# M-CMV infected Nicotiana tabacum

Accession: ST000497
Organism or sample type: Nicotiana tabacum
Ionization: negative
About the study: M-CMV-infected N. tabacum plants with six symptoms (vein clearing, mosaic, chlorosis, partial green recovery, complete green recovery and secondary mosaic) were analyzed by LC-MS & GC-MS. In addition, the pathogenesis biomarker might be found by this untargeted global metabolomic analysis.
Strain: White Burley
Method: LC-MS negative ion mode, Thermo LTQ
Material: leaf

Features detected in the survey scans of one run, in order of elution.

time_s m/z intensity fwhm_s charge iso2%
144 390.1 3.0e3 2 1 27
144 736.7 2.2e3 3 - -
144 431.2 1.7e3 3 - -
144 419.2 1.4e3 2 1 -
144 759.0 1.3e3 3 - -
144 414.1 1.3e3 3 - -
144 404.2 1.1e3 2 - -
144 406.2 9.0e2 2 - -
144 371.2 7.5e2 3 - -
144 467.4 7.1e2 4 - -
144 372.3 6.7e2 5 - -
144 323.1 1.5e3 2 - -
144 386.2 1.2e3 5 - -
144 667.3 1.1e3 2 - -
144 314.6 9.0e2 2 - -
145 359.1 1.3e3 4 - -
145 321.1 8.7e2 3 - -
145 354.2 8.5e2 2 - -
145 236.4 8.5e2 6 - -
145 363.2 8.4e2 3 - -
145 362.1 7.4e2 3 - -
145 488.2 5.3e2 6 - -
145 523.4 5.1e2 5 - -
146 458.3 6.8e2 2 - -
146 486.2 2.0e3 4 1 -
146 433.2 9.3e2 4 - -
146 307.2 6.9e2 4 - -
146 401.1 6.0e2 4 - -
146 469.3 5.6e2 2 - -
146 434.2 5.4e2 4 - -
147 436.1 8.6e2 9 - -
147 238.9 2.4e3 3 - -
147 509.3 9.2e2 2 1 -
147 781.3 6.5e2 3 - -
148 195.0 4.5e3 3 1 -
148 298.3 1.0e3 4 - -
148 515.0 1.3e3 3 1 -
148 298.1 1.0e3 5 - -
148 533.2 9.7e2 3 1 -
148 327.1 8.6e2 3 - -
